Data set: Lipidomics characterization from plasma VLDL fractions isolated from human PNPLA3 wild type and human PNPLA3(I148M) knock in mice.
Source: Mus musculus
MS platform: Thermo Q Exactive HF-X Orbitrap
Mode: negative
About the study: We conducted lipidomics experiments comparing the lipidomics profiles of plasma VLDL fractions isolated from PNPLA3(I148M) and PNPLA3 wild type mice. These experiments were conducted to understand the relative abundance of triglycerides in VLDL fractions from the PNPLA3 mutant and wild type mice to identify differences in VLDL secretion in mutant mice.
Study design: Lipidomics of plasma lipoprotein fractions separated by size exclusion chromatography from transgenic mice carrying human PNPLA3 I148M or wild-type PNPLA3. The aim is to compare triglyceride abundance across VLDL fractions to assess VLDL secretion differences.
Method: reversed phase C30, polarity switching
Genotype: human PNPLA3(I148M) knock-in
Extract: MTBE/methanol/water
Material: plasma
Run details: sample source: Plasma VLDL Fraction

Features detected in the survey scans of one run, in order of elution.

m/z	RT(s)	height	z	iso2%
514.8940	322	6.2e4	-	-
249.0234	323	1.2e5	-	-
235.9192	323	6.2e4	-	-
554.9391	323	4.8e4	-	-
250.1604	324	8.0e4	-	-
224.8034	324	6.5e4	-	-
380.9312	324	6.3e4	-	-
371.1190	325	6.1e4	-	-
619.8705	325	4.9e4	-	-
508.8685	325	5.0e4	-	-
243.0605	325	4.5e4	-	-
470.9128	326	5.5e4	-	-
357.0906	328	6.0e4	-	-
356.8881	328	5.1e4	-	-
452.9235	329	6.7e4	-	-
668.8417	330	6.3e4	-	-
224.9985	331	9.5e4	-	-
638.8131	331	7.6e4	-	-
349.8734	331	5.5e4	-	-
670.8383	332	5.1e4	-	-
472.9113	332	5.0e4	-	-
632.8831	332	4.8e4	-	-
480.9607	332	4.8e4	-	-
285.9092	333	6.5e4	-	-
250.9806	334	8.8e4	-	-
392.8197	334	8.1e4	-	-
567.8710	334	6.4e4	-	-
590.8320	334	4.9e4	-	-
590.8980	334	7.2e4	-	-
272.0508	334	6.6e4	-	-
540.9238	335	6.6e4	-	-
494.8527	335	5.8e4	-	-
544.8476	335	4.8e4	-	-
634.8807	336	7.0e4	-	-
519.9192	336	5.1e4	-	-
376.0679	337	4.5e4	-	-
262.9895	338	6.5e4	-	-
356.9141	338	6.1e4	-	-
394.8913	338	4.9e4	-	-
346.8842	340	7.4e4	-	-
229.0081	340	5.8e4	-	-
227.0281	341	6.0e4	-	-
396.8915	342	5.8e4	-	-
316.0964	342	4.7e4	-	-
230.9560	343	7.4e4	-	-
658.8198	343	7.0e4	-	-
249.0087	345	1.5e5	-	-
242.1765	346	5.9e4	-	-
328.9044	346	5.8e4	-	-
353.9548	346	5.7e4	-	-
219.0984	347	5.5e4	-	-
248.8301	348	9.0e4	-	-
212.9649	348	6.9e4	-	-
304.9144	348	5.8e4	-	-
224.8033	348	5.5e4	-	-
572.8213	348	4.7e4	-	-
224.9974	349	9.6e4	-	-
494.8530	349	5.8e4	-	-
362.8759	349	5.1e4	-	-
248.9495	350	1.8e5	-	-
212.9790	350	6.5e4	-	-
490.8584	350	5.9e4	-	-
201.0988	350	4.7e4	-	-
504.8764	350	4.6e4	-	-
249.1192	351	6.9e4	-	-
573.8914	351	6.5e4	-	-
227.9066	351	5.9e4	-	-
222.8976	351	5.8e4	-	-
844.9482	351	5.6e4	-	-
390.8218	351	5.6e4	-	-
472.9113	351	5.2e4	-	-
221.8006	352	8.0e4	-	-
390.8726	352	7.7e4	-	-
235.9192	352	6.6e4	-	-
393.9432	352	5.9e4	-	-
362.9420	352	5.2e4	-	-
251.0917	353	6.5e4	-	-
598.9219	353	4.7e4	-	-
239.9030	353	4.7e4	-	-
285.9092	354	6.5e4	-	-
294.9540	355	8.9e4	-	-
356.9140	356	5.1e4	-	-
566.8929	356	4.6e4	-	-
262.9896	357	7.7e4	-	-
371.1191	357	7.5e4	-	-
426.8864	357	6.8e4	-	-
380.9312	357	6.0e4	-	-
548.8830	357	5.5e4	-	-
239.0671	357	4.7e4	-	-
460.8920	358	5.1e4	-	-
634.8812	358	6.5e4	-	-
522.9100	359	6.8e4	-	-
490.8587	360	7.0e4	-	-
353.9547	360	5.9e4	-	-
230.9560	360	5.4e4	-	-
598.8565	362	4.7e4	-	-
272.0508	363	5.6e4	-	-
230.0414	364	5.2e4	-	-
249.1183	365	7.2e4	-	-
304.9144	365	5.0e4	-	-
346.8847	366	6.6e4	-	-
249.2142	366	6.6e4	-	-
396.8919	366	5.2e4	-	-
362.9419	366	5.2e4	-	-
452.9234	366	5.1e4	-	-
325.1846	367	7.0e4	-	-
248.9364	367	6.3e4	-	-
229.0081	367	5.6e4	-	-
534.8666	367	5.3e4	-	-
632.8832	368	5.9e4	-	-
376.0680	368	5.7e4	-	-
362.8762	369	6.4e4	-	-
212.8817	370	1.7e5	-	-
248.7301	370	9.6e4	-	-
248.8284	370	7.4e4	-	-
390.8216	370	5.3e4	-	-
383.0789	370	4.6e4	-	-
224.9943	371	1.3e5	-	-
250.9805	371	9.5e4	-	-
576.8830	371	6.1e4	-	-
472.9112	371	4.5e4	-	-
349.8734	372	7.7e4	-	-
316.0965	372	6.5e4	-	-
356.9140	372	6.2e4	-	-
584.8419	372	5.8e4	-	-
357.9047	373	8.2e4	-	-
250.1605	373	7.6e4	-	-
251.0918	373	5.3e4	-	-
243.0605	374	6.8e4	-	-
394.8907	374	5.1e4	-	-
224.9975	375	9.1e4	-	-
346.8598	376	7.5e4	-	-
219.0984	376	7.3e4	-	-
508.8932	377	5.3e4	-	-
212.9789	378	6.4e4	-	-
356.9140	379	6.3e4	-	-
221.8006	379	6.0e4	-	-
225.9083	380	1.1e5	-	-
227.9068	380	7.7e4	-	-
242.1767	380	7.3e4	-	-
249.9637	380	6.8e4	-	-
230.9560	380	6.6e4	-	-
225.7952	381	4.8e4	-	-
201.0990	382	5.6e4	-	-
230.0417	382	4.9e4	-	-
426.8865	383	5.3e4	-	-
548.8827	383	5.1e4	-	-
357.0907	383	6.9e4	-	-
229.0081	385	6.0e4	-	-
572.8216	385	4.8e4	-	-
508.8714	385	4.7e4	-	-
472.9110	386	6.2e4	-	-
236.9300	388	1.6e5	-	-
346.8846	388	7.7e4	-	-
540.8340	388	5.3e4	-	-
587.9068	390	5.8e4	-	-
585.9093	391	7.0e4	-	-
623.8651	391	6.9e4	-	-
460.8920	391	6.8e4	-	-
247.7942	391	6.8e4	-	-
508.8925	391	6.6e4	-	-
573.8913	391	6.5e4	-	-
371.8759	391	6.0e4	-	-
688.7876	391	5.3e4	-	-
612.8390	391	5.2e4	-	-
248.8299	391	8.7e4	-	-
504.8757	391	6.0e4	-	-
626.8562	391	5.5e4	-	-
325.1845	392	1.0e5	-	-
301.5256	392	6.4e4	-	-
467.9485	392	4.8e4	-	-
472.9360	393	1.0e5	-	-
844.9488	393	9.1e4	-	-
519.9193	393	5.0e4	-	-
644.8044	394	9.5e4	-	-
632.8828	394	8.8e4	-	-
346.8846	394	7.0e4	-	-
230.0415	394	5.2e4	-	-
346.9974	395	9.3e4	-	-
532.9316	395	5.6e4	-	-
249.2142	396	8.4e4	-	-
262.9895	396	7.0e4	-	-
242.1766	396	6.8e4	-	-
571.8941	396	6.4e4	-	-
538.8612	397	1.8e5	-	-
548.8829	398	7.4e4	-	-
470.9127	398	5.9e4	-	-
568.8931	398	1.7e5	-	-
248.8266	398	7.1e4	-	-
612.8382	398	6.0e4	-	-
354.3019	399	1.2e5	-	-
640.8103	400	1.5e5	-	-
456.8981	400	9.2e4	-	-
506.8722	400	8.9e4	-	-
490.8590	400	8.3e4	-	-
600.9191	400	7.6e4	-	-
544.8479	400	6.6e4	-	-
574.8184	400	5.7e4	-	-
285.9093	400	5.0e4	-	-
658.8201	401	1.3e5	-	-
